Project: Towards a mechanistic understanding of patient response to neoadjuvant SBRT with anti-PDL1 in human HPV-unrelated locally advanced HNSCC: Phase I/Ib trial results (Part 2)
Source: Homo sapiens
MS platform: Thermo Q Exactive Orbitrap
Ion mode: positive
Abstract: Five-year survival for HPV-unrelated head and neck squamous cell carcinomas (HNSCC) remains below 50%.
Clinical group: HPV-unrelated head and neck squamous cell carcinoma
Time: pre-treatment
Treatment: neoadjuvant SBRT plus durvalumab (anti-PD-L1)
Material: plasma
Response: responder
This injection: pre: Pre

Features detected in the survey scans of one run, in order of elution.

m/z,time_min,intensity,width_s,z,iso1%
364.357,3.43,2.1e3,8,-,-
98.096,3.43,2.1e3,15,-,-
230.140,3.43,1.9e3,12,-,-
134.071,3.44,4.5e3,3,-,-
84.064,3.46,5.5e4,3,-,-
638.336,3.47,6.3e4,2,1,32
369.351,3.47,5.6e4,3,1,36
621.310,3.47,4.2e4,2,1,34
643.292,3.47,3.6e4,2,1,36
724.258,3.47,2.5e4,2,1,46
794.605,3.47,7.6e3,10,-,-
680.347,3.47,7.2e3,2,-,-
226.180,3.47,7.0e3,11,-,-
732.553,3.47,6.9e3,7,-,-
684.319,3.47,5.1e3,3,-,-
750.542,3.47,3.0e3,9,-,-
178.159,3.47,2.2e3,13,-,-
257.168,3.47,1.9e3,11,-,-
666.368,3.48,4.3e4,2,1,41
769.592,3.48,5.4e3,4,-,-
305.303,3.48,3.7e3,5,-,-
550.628,3.48,2.6e3,5,-,-
144.138,3.48,1.6e3,4,-,-
431.351,3.48,1.5e3,7,-,-
296.295,3.48,5.2e4,3,1,22
132.035,3.48,4.2e3,14,-,-
336.326,3.49,1.7e4,3,1,20
111.522,3.50,3.9e3,4,-,-
133.530,3.50,2.9e3,13,-,-
369.428,3.50,2.2e3,26,-,-
164.143,3.51,3.2e3,3,-,-
140.991,3.51,2.5e3,31,-,-
192.138,3.51,2.3e3,27,-,-
106.957,3.51,2.2e3,11,-,-
103.955,3.52,1.6e5,9,-,-
125.090,3.52,1.9e4,51,-,-
228.196,3.52,1.3e4,14,-,-
213.146,3.52,1.3e4,17,-,-
187.126,3.52,3.9e3,31,-,-
214.180,3.52,3.1e3,9,-,-
103.095,3.52,2.8e3,10,-,-
112.112,3.52,2.5e3,2,-,-
226.159,3.52,2.3e3,9,-,-
790.622,3.52,2.2e3,4,-,-
93.057,3.52,1.9e3,15,-,-
169.133,3.52,1.9e3,3,-,-
252.174,3.52,1.9e3,10,-,-
213.142,3.52,1.8e3,10,-,-
86.060,3.52,1.6e3,7,-,-
89.507,3.52,1.6e3,5,-,-
239.118,3.53,3.8e4,49,-,-
171.149,3.53,3.4e4,32,-,-
171.100,3.53,2.9e4,53,1,7
610.184,3.53,1.7e4,7,1,55
233.110,3.53,5.8e3,5,-,-
132.035,3.53,3.4e3,4,-,-
130.086,3.53,3.3e3,9,-,-
132.102,3.53,2.8e3,4,-,-
254.247,3.53,2.8e3,35,-,-
797.588,3.53,2.7e3,6,-,-
125.107,3.53,2.7e3,9,-,-
724.526,3.53,2.5e3,8,-,-
324.326,3.53,2.5e3,4,-,-
299.110,3.53,2.4e3,7,-,-
137.025,3.53,2.3e3,18,-,-
272.258,3.53,1.9e3,11,-,-
252.195,3.53,1.9e3,5,-,-
172.169,3.53,1.7e3,3,-,-
215.089,3.53,1.5e3,3,-,-
284.294,3.54,4.3e3,3,-,-
109.022,3.54,2.3e3,11,-,-
230.140,3.54,1.8e3,6,-,-
112.087,3.54,1.7e3,5,-,-
81.045,3.54,2.2e5,2,1,3
113.071,3.54,1.7e5,2,1,6
140.082,3.54,1.5e5,2,1,6
84.064,3.54,1.0e5,9,-,-
99.055,3.54,7.2e4,2,-,-
100.063,3.54,5.2e4,2,-,-
95.060,3.54,4.4e4,2,-,-
163.098,3.54,4.3e4,3,1,8
85.040,3.54,4.2e4,3,-,-
179.093,3.54,3.5e4,4,-,-
71.060,3.54,3.5e4,2,-,-
98.071,3.54,3.1e4,3,-,-
122.071,3.54,2.7e4,4,-,-
138.066,3.54,2.5e4,2,-,-
136.087,3.54,1.8e4,2,-,-
124.051,3.54,1.8e4,3,-,-
72.068,3.54,1.7e4,2,-,-
161.082,3.54,1.6e4,2,-,-
72.044,3.54,1.6e4,4,-,-
120.056,3.54,1.4e4,2,-,-
84.057,3.54,1.4e4,7,-,-
125.071,3.54,1.3e4,15,-,-
68.050,3.54,1.3e4,2,-,-
110.071,3.54,1.2e4,3,-,-
96.056,3.54,1.1e4,3,-,-
152.082,3.54,9.9e3,2,-,-
100.039,3.54,9.3e3,2,-,-
117.066,3.54,8.7e3,4,-,-
108.056,3.54,8.3e3,3,-,-
135.079,3.54,7.7e3,3,-,-
96.068,3.54,7.4e3,3,-,-
154.097,3.54,6.5e3,4,-,-
98.047,3.54,6.2e3,2,-,-
109.076,3.54,5.8e3,4,-,-
121.063,3.54,5.8e3,7,-,-
85.076,3.54,5.6e3,4,-,-
94.052,3.54,5.5e3,3,-,-
107.060,3.54,5.4e3,3,-,-
153.090,3.54,5.4e3,3,-,-
155.118,3.54,5.1e3,7,-,-
135.066,3.54,5.0e3,4,-,-
112.063,3.54,5.0e3,2,-,-
87.055,3.54,4.9e3,9,-,-
177.077,3.54,4.6e3,3,-,-
97.063,3.54,4.4e3,2,-,-
202.109,3.54,4.4e3,3,-,-
141.066,3.54,4.3e3,2,-,-
165.077,3.54,4.2e3,3,-,-
111.055,3.54,4.1e3,2,-,-
197.103,3.54,3.9e3,4,-,-
139.074,3.54,3.9e3,2,-,-
150.066,3.54,3.5e3,3,-,-
97.052,3.54,3.3e3,4,-,-
126.066,3.54,3.0e3,4,-,-
112.519,3.54,2.1e3,16,-,-
97.040,3.54,1.9e3,4,-,-
207.124,3.54,1.8e3,3,-,-
151.097,3.54,1.7e3,9,-,-
149.095,3.54,1.5e3,2,-,-
133.033,3.55,2.4e3,7,-,-
143.981,3.56,3.7e3,9,-,-
732.609,3.56,3.2e3,12,-,-
226.035,3.56,2.6e3,39,-,-
171.943,3.56,2.4e3,6,-,-
167.101,3.56,1.8e3,8,-,-
438.378,3.56,1.5e3,4,-,-
132.035,3.57,4.6e3,8,-,-
185.988,3.57,2.0e3,6,-,-
174.957,3.58,7.2e3,12,-,-
102.068,3.58,4.8e3,8,-,-
560.092,3.58,2.3e3,7,-,-
139.087,3.58,2.2e3,13,-,-
103.075,3.58,2.0e3,8,-,-
116.082,3.58,2.0e3,3,-,-
80.948,3.59,1.2e5,6,-,-
217.979,3.59,7.5e3,12,-,-
215.983,3.60,1.2e4,11,-,-
111.522,3.60,4.9e3,9,-,-
227.010,3.60,2.6e3,15,-,-
140.996,3.60,2.4e3,23,-,-
536.165,3.61,3.3e4,6,1,53
84.057,3.61,1.0e4,5,-,-
748.526,3.61,2.3e3,11,-,-
548.359,3.61,1.6e3,5,-,-
557.094,3.62,1.4e4,7,1,44
862.625,3.62,6.6e3,5,-,-
884.606,3.62,4.1e3,4,-,-
763.595,3.62,3.1e3,9,-,-
808.075,3.62,2.7e3,5,-,-
157.988,3.62,2.5e3,21,-,-
178.991,3.62,2.1e3,9,-,-
770.601,3.62,2.0e3,4,-,-
167.999,3.62,1.7e3,9,-,-
178.949,3.62,1.5e3,3,-,-
140.082,3.63,1.0e5,3,-,-
122.071,3.63,2.8e4,3,-,-
163.098,3.63,2.8e4,3,-,-
136.087,3.63,2.0e4,3,-,-
161.082,3.63,1.6e4,3,-,-
138.066,3.63,1.4e4,3,-,-
124.051,3.63,1.3e4,3,-,-
152.082,3.63,1.1e4,3,-,-
137.082,3.63,1.0e4,3,-,-
134.071,3.63,8.8e3,3,-,-
148.087,3.63,7.7e3,3,-,-
135.079,3.63,6.6e3,3,-,-
160.074,3.63,5.8e3,4,-,-
200.093,3.63,4.6e3,3,-,-
202.109,3.63,4.0e3,2,-,-
180.096,3.63,4.0e3,2,-,-
90.507,3.63,3.8e3,10,-,-
188.093,3.63,2.9e3,6,-,-
112.021,3.63,2.4e3,10,-,-
754.535,3.63,2.2e3,3,-,-
109.522,3.63,2.0e3,4,-,-
744.588,3.63,1.6e3,4,-,-
164.143,3.63,1.6e3,5,-,-
81.045,3.64,9.1e4,2,-,-
99.055,3.64,3.7e4,2,-,-
100.063,3.64,2.5e4,4,-,-
98.071,3.64,2.0e4,2,-,-
85.040,3.64,1.5e4,3,-,-
71.060,3.64,1.3e4,2,-,-
149.082,3.64,8.6e3,8,-,-
108.056,3.64,6.7e3,3,-,-
72.044,3.64,5.4e3,2,-,-
96.056,3.64,5.2e3,3,-,-
68.050,3.64,4.7e3,2,-,-
167.093,3.64,4.4e3,9,-,-
193.108,3.64,3.0e3,9,-,-
159.076,3.64,2.8e3,4,-,-
155.118,3.64,2.0e3,7,-,-
522.345,3.64,1.4e3,6,-,-
94.052,3.65,2.0e3,3,-,-
774.600,3.65,1.5e3,2,-,-
172.152,3.65,3.6e3,60,-,-
228.232,3.65,3.4e3,6,-,-
123.055,3.65,2.1e3,2,-,-
219.976,3.65,2.1e3,12,-,-
227.154,3.65,1.7e3,3,-,-
82.945,3.66,5.4e4,8,-,-
195.993,3.66,2.5e3,9,-,-
690.562,3.66,2.3e3,4,-,-
185.989,3.66,1.6e3,5,-,-
112.520,3.67,1.6e3,5,-,-
105.953,3.68,4.3e4,4,-,-
81.045,3.69,9.1e4,5,-,-
140.082,3.69,8.3e4,2,-,-
88.112,3.69,5.2e4,4,-,-
163.098,3.69,2.9e4,3,-,-
99.055,3.69,2.6e4,4,-,-
136.087,3.69,2.0e4,2,-,-
124.051,3.69,1.2e4,3,-,-
175.098,3.69,7.8e3,3,-,-
122.924,3.69,7.4e3,7,-,-
137.082,3.69,7.2e3,4,-,-
135.067,3.69,6.3e3,5,-,-
96.055,3.69,5.3e3,2,-,-
85.076,3.69,4.4e3,5,-,-
130.095,3.69,4.2e3,7,-,-
150.103,3.69,3.9e3,8,-,-
841.526,3.69,3.7e3,7,-,-
888.520,3.69,3.0e3,8,-,-
784.077,3.69,2.6e3,4,-,-
890.537,3.69,2.6e3,6,-,-
191.093,3.69,2.3e3,6,-,-
783.514,3.71,3.8e3,4,-,-
795.067,3.71,3.1e3,8,-,-
753.588,3.71,2.8e3,12,-,-
538.519,3.71,2.8e3,5,-,-
560.501,3.71,2.5e3,3,-,-
443.334,3.71,2.2e3,6,-,-
226.159,3.71,2.1e3,5,-,-
585.270,3.71,3.8e4,3,1,35
185.115,3.71,1.5e4,7,-,-
629.234,3.71,1.3e4,3,1,31
838.509,3.71,8.2e3,7,1,54
863.512,3.71,6.1e3,6,1,75
359.240,3.71,5.7e3,4,-,-
254.823,3.71,5.2e3,4,-,-
233.110,3.71,5.2e3,6,-,-
842.524,3.71,4.3e3,6,-,-
766.536,3.71,4.1e3,7,-,-
807.634,3.71,3.7e3,6,-,-
584.262,3.71,3.7e3,2,-,-
543.325,3.71,3.6e3,4,-,-
796.076,3.71,3.6e3,8,-,-
818.566,3.71,3.2e3,8,-,-
314.779,3.71,3.0e3,2,-,-
834.654,3.71,2.9e3,3,-,-
453.333,3.71,2.8e3,3,-,-
78.031,3.71,2.8e3,5,-,-
130.097,3.71,2.4e3,3,-,-
299.110,3.71,2.4e3,6,-,-
244.960,3.71,2.1e3,5,-,-
198.862,3.72,1.9e4,4,-,-
179.933,3.72,1.7e4,5,-,-
88.068,3.72,1.5e4,7,-,-
163.001,3.72,1.2e4,5,-,-
256.820,3.72,9.8e3,3,-,-
258.980,3.72,8.9e3,4,-,-
248.056,3.72,5.2e3,4,-,-
604.311,3.72,4.5e3,4,-,-
142.901,3.72,4.5e3,4,-,-
886.510,3.72,4.4e3,6,1,55
123.092,3.72,4.4e3,7,-,-
867.543,3.72,4.4e3,6,1,67
258.817,3.72,3.8e3,3,-,-
164.998,3.72,3.6e3,4,-,-
120.102,3.72,3.6e3,4,-,-
614.340,3.72,3.3e3,5,-,-
151.123,3.72,2.7e3,4,-,-
201.939,3.72,2.6e3,3,-,-
332.840,3.72,2.5e3,3,-,-
873.541,3.72,2.4e3,3,-,-
316.938,3.72,2.3e3,5,-,-
137.107,3.72,2.1e3,14,-,-
125.084,3.72,1.8e3,6,-,-
438.378,3.72,1.5e3,2,-,-
431.351,3.72,1.5e3,5,-,-
80.948,3.73,4.0e5,5,-,-
102.128,3.73,3.9e5,3,1,5
74.096,3.73,3.0e5,4,1,4
90.977,3.73,2.9e5,3,-,-
103.955,3.73,2.3e5,4,1,3
89.068,3.73,1.9e5,7,1,4
121.974,3.73,1.5e5,5,1,2
82.945,3.73,1.4e5,5,-,-
158.964,3.73,1.2e5,3,-,-
88.112,3.73,1.1e5,3,1,6
132.003,3.73,1.1e5,3,1,3
226.951,3.73,9.8e4,3,-,-
216.922,3.73,9.1e4,3,-,-
153.139,3.73,8.3e4,4,1,10
247.166,3.73,5.7e4,3,1,15
86.096,3.73,4.2e4,4,1,5
96.922,3.73,4.1e4,3,-,-
107.967,3.73,4.1e4,3,-,-
203.933,3.73,3.9e4,3,-,-
138.906,3.73,3.7e4,4,-,-
148.935,3.73,3.4e4,3,-,-
162.907,3.73,3.1e4,3,-,-
218.919,3.73,2.8e4,3,-,-
148.993,3.73,2.8e4,4,-,-
206.894,3.73,2.6e4,3,-,-
236.998,3.73,2.3e4,7,-,-
140.904,3.73,2.3e4,4,-,-
121.966,3.73,2.0e4,4,-,-
88.076,3.73,2.0e4,7,-,-
196.865,3.73,1.9e4,4,-,-
231.928,3.73,1.9e4,3,-,-
208.891,3.73,1.6e4,3,-,-
118.122,3.73,1.5e4,4,-,-
98.919,3.73,1.4e4,3,-,-
194.117,3.73,1.4e4,4,-,-
232.896,3.73,1.4e4,3,-,-
181.930,3.73,1.3e4,5,-,-
165.925,3.73,1.2e4,3,-,-
294.939,3.73,1.1e4,3,-,-
130.159,3.73,1.1e4,4,-,-
190.902,3.73,1.1e4,4,-,-
199.990,3.73,1.1e4,3,-,-
150.932,3.73,1.1e4,3,-,-
306.819,3.73,1.0e4,3,-,-
176.143,3.73,8.5e3,4,-,-
220.865,3.73,8.3e3,3,-,-
111.092,3.73,8.2e3,5,-,-
165.113,3.73,8.1e3,4,-,-
262.180,3.73,8.1e3,4,-,-
106.039,3.73,8.1e3,6,-,-
308.816,3.73,8.1e3,3,-,-
274.881,3.73,8.0e3,3,-,-
684.202,3.73,7.7e3,5,1,69
160.996,3.73,7.3e3,3,-,-
123.964,3.73,7.1e3,4,-,-
173.078,3.73,7.1e3,7,-,-
116.082,3.73,7.0e3,4,-,-
862.509,3.73,7.0e3,7,-,-
840.523,3.73,6.7e3,6,-,-
116.143,3.73,6.0e3,4,-,-
230.894,3.73,6.0e3,2,-,-
250.177,3.73,5.8e3,7,-,-
352.897,3.73,5.7e3,2,-,-
65.019,3.73,5.5e3,5,-,-
141.102,3.73,5.4e3,10,-,-
137.096,3.73,5.1e3,4,-,-
204.933,3.73,4.8e3,3,-,-
106.001,3.73,4.7e3,6,-,-
90.091,3.73,4.7e3,5,-,-
278.824,3.73,4.7e3,3,-,-
234.894,3.73,4.7e3,2,-,-
135.003,3.73,4.6e3,3,-,-
362.926,3.73,4.6e3,3,-,-
171.943,3.73,4.5e3,3,-,-
137.948,3.73,4.5e3,3,-,-
248.860,3.73,4.5e3,3,-,-
223.884,3.73,4.5e3,3,-,-
200.859,3.73,4.4e3,5,-,-
189.962,3.73,4.4e3,5,-,-
87.092,3.73,4.3e3,2,-,-
264.852,3.73,4.3e3,3,-,-
258.889,3.73,4.1e3,4,-,-
148.112,3.73,4.0e3,3,-,-
242.847,3.73,3.9e3,3,-,-
171.185,3.73,3.7e3,3,-,-
112.112,3.73,3.7e3,3,-,-
276.878,3.73,3.7e3,2,-,-
225.881,3.73,3.7e3,2,-,-
167.922,3.73,3.7e3,3,-,-
280.821,3.73,3.6e3,3,-,-
261.892,3.73,3.5e3,4,-,-
266.849,3.73,3.5e3,4,-,-
73.076,3.73,3.4e3,3,-,-
164.143,3.73,3.4e3,3,-,-
125.107,3.73,3.4e3,4,-,-
192.138,3.73,3.3e3,6,-,-
138.102,3.73,3.3e3,9,-,-
222.863,3.73,3.3e3,2,-,-
154.880,3.73,3.3e3,3,-,-
224.865,3.73,3.2e3,2,-,-
174.128,3.73,3.2e3,4,-,-
155.154,3.73,3.1e3,2,-,-
132.987,3.73,3.0e3,3,-,-
252.876,3.73,3.0e3,2,-,-
210.978,3.73,2.9e3,3,-,-
113.107,3.73,2.8e3,4,-,-
318.845,3.73,2.8e3,2,-,-
